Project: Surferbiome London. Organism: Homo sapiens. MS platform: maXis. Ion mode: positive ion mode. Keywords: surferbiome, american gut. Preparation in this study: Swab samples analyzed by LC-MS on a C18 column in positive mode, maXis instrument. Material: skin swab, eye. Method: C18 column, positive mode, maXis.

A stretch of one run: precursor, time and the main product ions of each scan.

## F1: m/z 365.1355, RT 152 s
Mz 112.0886 Int 12
Mz 123.0428 Int 12
Mz 135.1177 Int 12
Mz 140.0983 Int 12
Mz 169.0488 Int 11
Mz 187.0479 Int 15
Mz 231.0283 Int 11
Mz 291.1118 Int 12
Mz 363.2263 Int 13
Mz 365.1380 Int 100

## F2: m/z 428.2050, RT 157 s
Mz 104.1059 Int 20
Mz 125.0043 Int 10
Mz 183.1011 Int 15
Mz 184.0726 Int 67
Mz 245.1362 Int 16
Mz 249.1148 Int 11
Mz 251.1242 Int 16
Mz 253.0956 Int 10
Mz 357.9371 Int 10
Mz 428.2068 Int 100

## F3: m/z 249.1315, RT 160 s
Mz 121.0642 Int 17
Mz 131.0839 Int 16
Mz 157.0610 Int 21
Mz 157.0873 Int 27
Mz 167.1065 Int 16
Mz 175.0947 Int 31
Mz 185.1185 Int 27
Mz 187.0713 Int 20
Mz 213.1120 Int 100
Mz 231.1228 Int 52

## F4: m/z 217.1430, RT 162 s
Mz 93.0684 Int 18
Mz 125.0958 Int 28
Mz 137.0564 Int 16
Mz 155.0708 Int 16
Mz 165.1228 Int 23
Mz 190.0889 Int 18
Mz 195.0445 Int 19
Mz 201.0865 Int 21
Mz 201.1099 Int 16
Mz 217.1407 Int 100

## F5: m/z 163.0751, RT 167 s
Mz 103.0514 Int 59
Mz 105.0325 Int 72
Mz 108.0815 Int 19
Mz 115.9981 Int 18
Mz 121.1648 Int 27
Mz 130.0754 Int 24
Mz 131.0489 Int 45
Mz 144.1031 Int 29
Mz 152.0681 Int 21
Mz 163.0723 Int 100

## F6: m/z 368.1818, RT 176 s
Mz 99.0412 Int 12
Mz 191.1443 Int 18
Mz 217.0451 Int 12
Mz 218.1263 Int 100
Mz 236.1404 Int 97
Mz 237.1416 Int 14
Mz 349.1571 Int 13
Mz 351.2163 Int 14
Mz 366.1355 Int 12
Mz 368.1832 Int 20

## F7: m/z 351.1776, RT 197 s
Mz 91.0523 Int 11
Mz 173.1359 Int 11
Mz 223.1263 Int 16
Mz 251.1223 Int 13
Mz 293.1703 Int 14
Mz 320.1769 Int 11
Mz 333.3011 Int 11
Mz 349.1618 Int 12
Mz 349.1928 Int 20
Mz 351.1768 Int 100

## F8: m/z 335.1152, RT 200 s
Mz 105.0321 Int 34
Mz 106.0346 Int 8
Mz 149.0595 Int 14
Mz 150.0617 Int 17
Mz 160.9903 Int 7
Mz 230.0709 Int 100
Mz 231.0696 Int 10
Mz 267.0539 Int 11
Mz 285.0663 Int 8
Mz 299.1438 Int 7

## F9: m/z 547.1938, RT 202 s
Mz 177.0540 Int 3
Mz 181.0480 Int 5
Mz 233.0779 Int 15
Mz 279.1323 Int 3
Mz 335.1581 Int 3
Mz 337.1048 Int 100
Mz 337.1955 Int 3
Mz 338.1075 Int 18
Mz 338.1693 Int 2
Mz 339.1075 Int 4

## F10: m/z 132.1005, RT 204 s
Mz 86.0944 Int 78
Mz 87.0144 Int 14
Mz 87.1015 Int 12
Mz 97.0237 Int 14
Mz 130.0957 Int 12
Mz 132.1004 Int 100

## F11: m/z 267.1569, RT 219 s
Mz 99.0786 Int 23
Mz 115.0792 Int 26
Mz 147.1132 Int 22
Mz 149.0970 Int 22
Mz 149.1382 Int 23
Mz 152.0802 Int 23
Mz 178.9570 Int 23
Mz 181.0612 Int 23
Mz 249.1806 Int 24
Mz 267.1564 Int 100

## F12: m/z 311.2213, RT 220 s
Mz 123.0802 Int 67
Mz 125.0610 Int 52
Mz 149.0908 Int 53
Mz 151.0352 Int 49
Mz 165.1302 Int 64
Mz 175.1086 Int 48
Mz 194.1250 Int 48
Mz 227.1620 Int 49
Mz 293.2115 Int 80
Mz 295.1514 Int 100

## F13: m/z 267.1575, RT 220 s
Mz 105.0383 Int 27
Mz 143.0704 Int 29
Mz 169.0839 Int 25
Mz 179.0989 Int 28
Mz 183.1001 Int 30
Mz 206.0901 Int 37
Mz 209.1170 Int 37
Mz 233.1177 Int 47
Mz 249.1469 Int 54
Mz 267.1557 Int 100

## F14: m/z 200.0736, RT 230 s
Mz 91.0512 Int 68
Mz 91.0695 Int 43
Mz 109.0633 Int 42
Mz 119.0537 Int 38
Mz 121.0991 Int 38
Mz 130.9678 Int 38
Mz 155.0131 Int 63
Mz 156.0187 Int 44
Mz 183.0987 Int 44
Mz 200.0757 Int 100

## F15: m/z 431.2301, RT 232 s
Mz 125.0951 Int 73
Mz 132.1023 Int 64
Mz 139.0729 Int 100
Mz 227.1297 Int 92
Mz 233.0790 Int 56
Mz 245.1425 Int 62
Mz 273.1137 Int 58
Mz 395.2456 Int 62
Mz 415.2471 Int 61
Mz 429.2190 Int 53

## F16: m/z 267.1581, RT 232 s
Mz 131.0814 Int 31
Mz 148.0723 Int 19
Mz 161.0969 Int 19
Mz 187.1050 Int 20
Mz 188.0883 Int 20
Mz 197.1226 Int 19
Mz 225.0971 Int 19
Mz 249.1445 Int 22
Mz 251.2366 Int 21
Mz 267.1554 Int 100

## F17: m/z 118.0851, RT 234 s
Mz 111.0612 Int 16
Mz 118.0848 Int 100

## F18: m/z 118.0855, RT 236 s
Mz 116.0579 Int 22
Mz 118.0853 Int 100

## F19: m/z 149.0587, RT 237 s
Mz 98.9620 Int 1
Mz 105.0327 Int 18
Mz 106.0353 Int 2
Mz 112.0016 Int 3
Mz 121.0663 Int 2
Mz 122.9238 Int 1
Mz 131.0884 Int 1
Mz 133.0851 Int 2
Mz 149.0594 Int 100

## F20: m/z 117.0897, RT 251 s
Mz 75.0218 Int 100
Mz 99.8558 Int 81
Mz 117.0899 Int 93

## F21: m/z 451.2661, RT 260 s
Mz 233.0769 Int 34
Mz 293.1302 Int 15
Mz 413.2227 Int 14
Mz 417.2484 Int 15
Mz 431.2361 Int 23
Mz 433.2527 Int 15
Mz 449.2112 Int 27
Mz 449.2510 Int 58
Mz 449.3041 Int 17
Mz 451.2652 Int 100

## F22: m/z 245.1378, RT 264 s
Mz 99.0410 Int 81
Mz 107.0876 Int 92
Mz 139.1095 Int 83
Mz 160.1189 Int 100
Mz 171.1038 Int 89
Mz 198.1225 Int 89
Mz 209.1475 Int 91
Mz 211.1355 Int 91
Mz 227.1682 Int 86
Mz 229.1197 Int 92

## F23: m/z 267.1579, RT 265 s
Mz 81.0671 Int 92
Mz 120.0841 Int 75
Mz 131.0830 Int 72
Mz 185.1309 Int 73
Mz 193.0299 Int 85
Mz 197.0832 Int 81
Mz 214.0837 Int 72
Mz 236.0986 Int 100
Mz 238.0452 Int 74
Mz 245.0686 Int 75

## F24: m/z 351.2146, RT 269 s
Mz 230.1863 Int 10
Mz 288.2060 Int 12
Mz 313.1879 Int 11
Mz 330.1711 Int 9
Mz 333.2085 Int 11
Mz 333.2982 Int 10
Mz 334.3125 Int 9
Mz 337.2155 Int 9
Mz 349.1934 Int 17
Mz 351.2142 Int 100

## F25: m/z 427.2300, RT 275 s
Mz 125.0621 Int 51
Mz 135.0818 Int 47
Mz 149.0590 Int 83
Mz 159.0654 Int 58
Mz 189.1092 Int 46
Mz 193.0817 Int 48
Mz 221.1555 Int 59
Mz 225.1506 Int 51
Mz 395.2805 Int 100
Mz 411.2361 Int 54

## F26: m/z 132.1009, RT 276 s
Mz 86.0947 Int 45
Mz 87.0952 Int 10
Mz 87.1079 Int 8
Mz 99.8937 Int 10
Mz 113.9647 Int 10
Mz 132.1011 Int 100

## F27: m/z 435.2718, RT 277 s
Mz 175.1012 Int 9
Mz 227.1260 Int 24
Mz 245.1381 Int 12
Mz 335.1494 Int 14
Mz 399.2377 Int 16
Mz 415.2312 Int 16
Mz 417.2431 Int 12
Mz 433.2222 Int 11
Mz 433.2570 Int 13
Mz 435.2710 Int 100

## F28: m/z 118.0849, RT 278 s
Mz 76.7535 Int 8
Mz 77.2175 Int 22
Mz 105.5157 Int 25
Mz 118.0846 Int 100

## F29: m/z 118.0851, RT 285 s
Mz 78.0548 Int 2
Mz 97.0787 Int 12
Mz 102.0209 Int 21
Mz 118.0857 Int 100

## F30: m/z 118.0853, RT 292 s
Mz 102.0510 Int 18
Mz 108.9555 Int 25
Mz 115.0517 Int 27
Mz 118.0845 Int 100

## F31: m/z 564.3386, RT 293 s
Mz 227.1283 Int 77
Mz 245.1366 Int 44
Mz 337.1100 Int 46
Mz 341.1941 Int 49
Mz 373.2215 Int 59
Mz 387.2017 Int 49
Mz 401.2173 Int 45
Mz 529.3042 Int 100
Mz 561.3420 Int 47
Mz 562.3509 Int 48

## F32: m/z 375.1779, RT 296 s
Mz 105.0336 Int 11
Mz 145.1001 Int 6
Mz 149.0578 Int 11
Mz 155.1083 Int 9
Mz 161.0892 Int 7
Mz 163.1088 Int 7
Mz 207.0634 Int 7
Mz 339.2509 Int 7
Mz 348.6715 Int 7
Mz 375.1776 Int 100

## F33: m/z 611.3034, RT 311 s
Mz 171.0995 Int 11
Mz 227.1233 Int 13
Mz 280.2642 Int 14
Mz 337.1045 Int 17
Mz 365.1380 Int 19
Mz 423.2045 Int 17
Mz 437.2129 Int 13
Mz 609.3196 Int 12
Mz 609.3681 Int 11
Mz 611.3049 Int 100

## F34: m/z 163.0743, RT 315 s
Mz 81.0528 Int 2
Mz 105.0321 Int 76
Mz 106.0330 Int 4
Mz 139.0253 Int 16
Mz 143.9981 Int 5
Mz 145.0735 Int 8
Mz 145.1023 Int 12
Mz 163.0745 Int 100

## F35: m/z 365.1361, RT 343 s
Mz 147.0795 Int 15
Mz 206.1515 Int 15
Mz 211.0984 Int 15
Mz 213.1279 Int 21
Mz 267.1591 Int 15
Mz 269.1935 Int 15
Mz 346.2882 Int 15
Mz 349.2005 Int 19
Mz 363.2486 Int 23
Mz 365.1381 Int 100

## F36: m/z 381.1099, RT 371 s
Mz 107.0877 Int 12
Mz 121.0620 Int 12
Mz 149.0594 Int 11
Mz 195.1208 Int 11
Mz 196.0577 Int 10
Mz 225.8101 Int 11
Mz 243.1730 Int 11
Mz 379.2375 Int 11
Mz 379.2799 Int 10
Mz 381.1085 Int 100

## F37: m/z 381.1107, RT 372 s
Mz 108.0878 Int 8
Mz 168.1897 Int 8
Mz 195.1210 Int 7
Mz 198.1454 Int 7
Mz 223.1746 Int 10
Mz 227.1716 Int 8
Mz 363.2445 Int 8
Mz 364.3195 Int 13
Mz 367.2600 Int 8
Mz 381.1088 Int 100

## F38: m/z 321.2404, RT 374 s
Mz 86.9179 Int 8
Mz 139.1439 Int 8
Mz 179.1858 Int 10
Mz 189.1637 Int 9
Mz 225.1892 Int 8
Mz 281.2541 Int 10
Mz 319.1682 Int 11
Mz 319.2205 Int 11
Mz 319.7047 Int 8
Mz 321.2404 Int 100

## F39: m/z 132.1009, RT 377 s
Mz 85.0141 Int 11
Mz 86.0946 Int 84
Mz 103.0817 Int 16
Mz 121.8441 Int 2
Mz 132.1011 Int 100

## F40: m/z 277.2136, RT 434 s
Mz 121.1103 Int 22
Mz 149.0194 Int 16
Mz 162.1025 Int 15
Mz 165.1232 Int 20
Mz 189.0875 Int 15
Mz 191.0868 Int 39
Mz 195.1461 Int 19
Mz 232.0482 Int 20
Mz 233.1378 Int 39
Mz 277.2151 Int 100

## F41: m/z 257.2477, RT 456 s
Mz 85.0986 Int 15
Mz 89.0576 Int 9
Mz 95.0854 Int 10
Mz 101.0608 Int 17
Mz 103.0727 Int 15
Mz 139.1098 Int 19
Mz 145.1191 Int 10
Mz 153.1561 Int 9
Mz 159.1472 Int 12
Mz 257.2484 Int 100

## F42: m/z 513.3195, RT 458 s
Mz 89.0587 Int 14
Mz 149.0585 Int 14
Mz 167.1047 Int 12
Mz 209.1165 Int 13
Mz 223.1005 Int 17
Mz 495.3917 Int 12
Mz 508.8465 Int 13
Mz 511.2981 Int 14
Mz 511.3591 Int 25
Mz 513.3187 Int 100

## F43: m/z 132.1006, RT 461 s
Mz 86.0952 Int 59
Mz 87.0960 Int 10
Mz 110.9418 Int 3
Mz 132.1019 Int 100

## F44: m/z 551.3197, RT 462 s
Mz 101.0602 Int 11
Mz 133.0853 Int 10
Mz 251.0546 Int 11
Mz 313.2668 Int 11
Mz 477.2363 Int 15
Mz 495.2575 Int 12
Mz 513.3747 Int 13
Mz 549.3094 Int 9
Mz 549.3720 Int 16
Mz 551.3194 Int 100

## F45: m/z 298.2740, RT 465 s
Mz 95.0842 Int 8
Mz 97.0997 Int 11
Mz 99.1156 Int 6
Mz 109.0998 Int 6
Mz 123.1152 Int 9
Mz 187.1650 Int 5
Mz 239.2371 Int 37
Mz 257.2469 Int 100
Mz 258.2524 Int 18
Mz 275.2603 Int 32

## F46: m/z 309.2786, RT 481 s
Mz 95.0820 Int 60
Mz 97.0992 Int 84
Mz 111.1154 Int 100
Mz 119.0820 Int 55
Mz 169.1244 Int 79
Mz 175.1451 Int 69
Mz 245.2260 Int 56
Mz 273.2571 Int 49
Mz 291.2667 Int 53
Mz 309.2770 Int 56

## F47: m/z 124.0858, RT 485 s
Mz 117.9308 Int 2
Mz 124.0851 Int 100

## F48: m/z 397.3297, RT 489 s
Mz 95.0524 Int 10
Mz 95.0806 Int 10
Mz 125.1303 Int 10
Mz 133.0990 Int 12
Mz 141.0898 Int 41
Mz 142.0938 Int 11
Mz 379.1873 Int 11
Mz 379.3222 Int 17
Mz 395.3640 Int 33
Mz 397.3307 Int 100

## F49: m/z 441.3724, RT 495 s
Mz 139.1096 Int 10
Mz 149.0565 Int 9
Mz 159.1144 Int 8
Mz 217.1946 Int 11
Mz 345.2717 Int 10
Mz 423.3563 Int 9
Mz 425.3027 Int 7
Mz 425.3329 Int 9
Mz 439.3257 Int 12
Mz 441.3742 Int 100

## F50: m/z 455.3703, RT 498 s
Mz 113.0921 Int 14
Mz 149.0605 Int 23
Mz 163.1138 Int 14
Mz 265.2546 Int 15
Mz 265.2765 Int 20
Mz 282.2774 Int 27
Mz 436.3759 Int 32
Mz 453.3360 Int 24
Mz 453.3568 Int 21
Mz 455.3690 Int 100

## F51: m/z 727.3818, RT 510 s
Mz 157.1074 Int 5
Mz 337.1045 Int 100
Mz 338.1068 Int 15
Mz 339.1076 Int 7
Mz 611.3214 Int 7
Mz 639.3413 Int 7
Mz 679.4451 Int 9
Mz 724.4602 Int 10
Mz 724.9723 Int 7
Mz 725.4606 Int 5

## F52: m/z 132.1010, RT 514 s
Mz 86.0947 Int 68
Mz 87.0942 Int 10
Mz 100.0129 Int 18
Mz 100.9535 Int 10
Mz 117.8596 Int 2
Mz 132.1015 Int 100

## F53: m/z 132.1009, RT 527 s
Mz 86.0950 Int 76
Mz 99.9472 Int 2
Mz 100.0108 Int 9
Mz 109.0155 Int 14
Mz 111.0192 Int 16
Mz 114.0664 Int 13
Mz 132.1021 Int 100

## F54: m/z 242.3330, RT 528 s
Mz 127.1706 Int 83
Mz 143.1293 Int 63
Mz 149.1249 Int 90
Mz 168.1051 Int 71
Mz 169.1351 Int 98
Mz 171.1526 Int 100
Mz 183.1345 Int 71
Mz 186.1139 Int 69
Mz 198.1073 Int 95
Mz 214.9310 Int 81

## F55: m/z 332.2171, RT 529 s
Mz 100.0452 Int 2
Mz 105.0530 Int 10
Mz 149.0896 Int 100
Mz 150.0932 Int 16
Mz 315.1913 Int 3
Mz 316.1967 Int 2

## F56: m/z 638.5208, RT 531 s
Mz 89.0568 Int 10
Mz 97.1023 Int 14
Mz 103.0770 Int 10
Mz 133.0831 Int 17
Mz 337.1047 Int 11
Mz 635.4512 Int 17
Mz 636.4732 Int 27
Mz 636.5702 Int 12
Mz 636.9109 Int 10
Mz 638.5225 Int 100

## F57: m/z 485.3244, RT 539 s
Mz 141.0862 Int 3
Mz 153.0872 Int 3
Mz 242.1731 Int 3
Mz 369.3627 Int 3
Mz 421.2138 Int 3
Mz 465.4011 Int 3
Mz 466.3808 Int 3
Mz 467.3715 Int 3
Mz 483.4002 Int 3
Mz 485.3245 Int 100

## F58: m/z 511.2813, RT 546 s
Mz 101.0753 Int 8
Mz 142.9375 Int 100
Mz 160.9515 Int 9
Mz 177.1257 Int 10
Mz 183.1064 Int 8
Mz 195.1237 Int 9
Mz 210.1149 Int 8
Mz 323.2548 Int 9
Mz 337.1416 Int 11
Mz 511.2808 Int 17

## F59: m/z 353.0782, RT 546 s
Mz 117.0937 Int 47
Mz 151.1137 Int 50
Mz 158.9592 Int 42
Mz 217.0726 Int 44
Mz 251.1734 Int 42
Mz 304.2020 Int 45
Mz 333.1974 Int 42
Mz 351.2113 Int 76
Mz 351.2509 Int 46
Mz 353.0786 Int 100

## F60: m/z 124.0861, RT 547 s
Mz 79.0609 Int 3
Mz 87.9292 Int 2
Mz 109.9329 Int 2
Mz 124.0860 Int 100

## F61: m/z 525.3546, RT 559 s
Mz 177.1243 Int 5
Mz 187.1487 Int 5
Mz 194.1945 Int 6
Mz 208.2145 Int 5
Mz 262.2520 Int 12
Mz 323.2581 Int 7
Mz 337.0969 Int 7
Mz 467.4096 Int 6
Mz 522.5974 Int 8
Mz 525.3542 Int 100

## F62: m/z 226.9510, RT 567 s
Mz 90.9754 Int 88
Mz 107.9659 Int 47
Mz 117.9827 Int 42
Mz 149.0608 Int 37
Mz 151.1137 Int 44
Mz 158.9639 Int 100
Mz 161.9683 Int 54
Mz 163.0961 Int 64
Mz 186.0926 Int 48
Mz 209.1250 Int 59

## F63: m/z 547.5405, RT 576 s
Mz 117.1104 Int 31
Mz 133.1120 Int 39
Mz 177.1452 Int 22
Mz 213.2668 Int 19
Mz 316.2813 Int 29
Mz 337.1711 Int 100
Mz 338.1741 Int 22
Mz 454.9220 Int 23
Mz 455.4159 Int 20
Mz 547.5394 Int 60

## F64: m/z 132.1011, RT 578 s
Mz 83.9946 Int 14
Mz 86.0438 Int 12
Mz 86.0936 Int 72
Mz 86.1139 Int 15
Mz 87.0999 Int 12
Mz 100.8538 Int 6
Mz 112.0167 Int 15
Mz 132.1020 Int 100

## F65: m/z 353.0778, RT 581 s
Mz 103.0775 Int 24
Mz 114.1301 Int 21
Mz 146.0807 Int 26
Mz 158.9815 Int 24
Mz 216.9219 Int 26
Mz 309.7670 Int 23
Mz 334.3085 Int 37
Mz 351.2137 Int 100
Mz 351.2582 Int 39
Mz 353.0823 Int 59

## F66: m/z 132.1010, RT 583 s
Mz 86.0013 Int 6
Mz 86.0943 Int 53
Mz 87.0975 Int 16
Mz 120.0276 Int 16
Mz 132.1024 Int 100

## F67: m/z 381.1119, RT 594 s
Mz 156.0805 Int 73
Mz 159.9611 Int 72
Mz 175.0173 Int 71
Mz 195.8968 Int 72
Mz 236.9799 Int 71
Mz 275.1300 Int 71
Mz 280.1413 Int 76
Mz 289.9948 Int 100
Mz 328.8946 Int 82
Mz 378.3100 Int 90

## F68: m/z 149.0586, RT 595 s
Mz 80.9446 Int 15
Mz 91.0519 Int 17
Mz 92.0569 Int 15
Mz 105.0315 Int 16
Mz 108.0858 Int 20
Mz 124.8622 Int 14
Mz 149.0601 Int 100

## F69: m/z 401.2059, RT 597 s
Mz 88.1100 Int 28
Mz 204.0705 Int 23
Mz 216.9202 Int 25
Mz 225.8550 Int 23
Mz 258.1615 Int 28
Mz 267.1494 Int 23
Mz 345.1684 Int 31
Mz 398.1373 Int 37
Mz 399.2249 Int 25
Mz 399.3042 Int 100

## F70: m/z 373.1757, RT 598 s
Mz 130.0598 Int 47
Mz 158.9620 Int 51
Mz 175.0146 Int 46
Mz 231.0865 Int 66
Mz 271.1711 Int 49
Mz 272.1868 Int 50
Mz 291.0789 Int 51
Mz 301.8772 Int 51
Mz 306.8880 Int 100
Mz 371.2543 Int 75

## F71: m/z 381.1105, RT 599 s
Mz 149.0561 Int 36
Mz 177.0083 Int 32
Mz 233.0730 Int 36
Mz 234.0786 Int 36
Mz 250.9407 Int 37
Mz 287.8187 Int 33
Mz 326.3542 Int 32
Mz 329.1793 Int 31
Mz 346.8997 Int 40
Mz 381.1139 Int 100

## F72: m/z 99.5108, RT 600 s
Mz 74.9357 Int 5
Mz 77.9972 Int 17
Mz 78.9953 Int 5
Mz 79.9967 Int 6
Mz 87.0026 Int 100
Mz 88.0016 Int 7
Mz 96.0083 Int 23
Mz 97.0084 Int 20
Mz 98.0060 Int 19

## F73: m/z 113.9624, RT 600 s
Mz 74.9305 Int 4
Mz 90.9433 Int 7
Mz 91.9976 Int 9
Mz 92.9610 Int 6
Mz 99.0034 Int 6
Mz 102.0086 Int 7
Mz 108.9559 Int 14
Mz 111.0129 Int 8
Mz 113.9616 Int 100

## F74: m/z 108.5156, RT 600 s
Mz 83.9943 Int 9
Mz 86.0029 Int 26
Mz 87.0020 Int 100
Mz 90.9462 Int 14
Mz 95.0080 Int 12
Mz 96.0087 Int 48
Mz 97.0256 Int 9
Mz 98.0130 Int 21
Mz 99.0100 Int 9
Mz 105.0159 Int 11
